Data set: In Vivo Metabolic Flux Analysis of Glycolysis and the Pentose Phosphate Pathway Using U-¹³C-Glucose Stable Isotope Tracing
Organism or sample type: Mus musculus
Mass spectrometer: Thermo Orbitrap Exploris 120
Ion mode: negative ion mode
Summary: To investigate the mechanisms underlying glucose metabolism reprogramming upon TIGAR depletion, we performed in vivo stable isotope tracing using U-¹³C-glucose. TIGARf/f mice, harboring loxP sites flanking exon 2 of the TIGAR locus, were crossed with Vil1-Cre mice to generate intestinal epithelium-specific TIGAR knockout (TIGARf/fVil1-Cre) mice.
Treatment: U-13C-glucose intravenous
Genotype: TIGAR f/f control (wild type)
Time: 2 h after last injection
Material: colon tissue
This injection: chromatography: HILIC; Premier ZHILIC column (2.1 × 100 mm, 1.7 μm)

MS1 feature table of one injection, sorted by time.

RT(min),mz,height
0.01,160.9359,4.4e5
0.04,158.9391,1.6e6
0.04,168.9894,1.1e6
0.04,117.9287,1.5e6
0.05,159.9392,3.3e5
0.06,160.9357,4.1e5
0.07,118.9269,3.7e5
0.07,191.9838,3.0e5
0.08,161.9136,3.6e5
0.09,168.9893,1.1e6
0.09,135.8948,2.3e5
0.10,89.0244,3.2e5
0.12,117.9287,1.3e6
0.13,141.0173,2.6e5
0.13,114.9493,2.5e5
0.14,141.0169,3.6e5
0.15,157.1234,2.9e5
0.15,161.9136,3.3e5
0.15,168.9894,1.1e6
0.17,134.8947,1.6e6
0.17,160.9355,4.6e5
0.17,191.9838,3.0e5
0.18,118.9269,3.5e5
0.19,117.9287,1.3e6
0.19,114.9341,6.3e5
0.20,136.8920,4.9e5
0.20,159.9392,3.3e5
0.22,112.0517,4.9e5
0.22,136.8920,4.9e5
0.22,89.0244,3.2e5
0.23,160.9355,4.1e5
0.23,161.9136,3.1e5
0.23,159.9392,2.7e5
0.23,114.9493,2.3e5
0.24,168.9894,1.0e6
0.24,118.9269,3.5e5
0.25,160.9359,4.0e5
0.26,73.0296,3.8e5
0.26,159.9392,2.7e5
0.27,141.0169,4.0e5
0.27,89.0244,3.1e5
0.28,118.9269,3.1e5
0.29,160.9359,3.9e5
0.29,172.9579,2.9e5
0.32,168.9893,1.0e6
0.32,160.9355,5.6e5
0.33,915.5991,8.5e5
0.33,773.5878,3.6e5
0.33,661.4392,1.2e6
0.33,655.4216,1.1e6
0.33,585.3288,5.3e5
0.33,723.1784,5.3e5
0.33,409.3111,5.1e5
0.33,703.5522,4.4e5
0.33,675.5203,4.3e5
0.33,191.9838,3.9e5
0.33,787.1911,3.7e5
0.33,701.5365,2.6e5
0.33,699.5206,2.2e5
0.33,149.0096,2.2e5
0.34,117.9287,1.7e6
0.34,407.2955,1.4e6
0.34,236.9713,1.2e6
0.34,407.2476,7.3e5
0.34,659.1659,6.5e5
0.34,595.1535,6.4e5
0.34,91.0220,4.3e5
0.34,165.0408,3.5e5
0.34,534.2626,3.3e5
0.34,433.1405,2.8e5
0.34,224.0280,2.8e5
0.34,851.2033,2.6e5
0.34,463.3062,6.0e5
0.34,531.1411,4.4e5
0.34,391.2490,3.8e5
0.34,157.1234,3.7e5
0.34,280.0477,3.4e5
0.34,134.0472,2.7e5
0.34,463.2888,1.7e6
0.34,413.2908,1.7e6
0.34,461.2908,1.5e6
0.34,917.4275,1.4e6
0.34,434.2659,1.3e6
0.34,941.4272,1.2e6
0.34,848.5342,1.0e6
0.34,919.4434,9.5e5
0.34,943.4430,8.8e5
0.34,477.1948,7.5e5
0.34,285.2225,5.9e5
0.34,893.4273,5.5e5
0.34,73.0295,5.2e5
0.34,389.2910,5.1e5
0.34,349.0227,5.1e5
0.34,321.0280,4.7e5
0.34,723.5931,4.5e5
0.34,441.3220,4.1e5
0.34,945.4524,3.4e5
0.34,413.2464,3.0e5
0.34,440.3005,2.7e5
0.34,970.4619,2.4e5
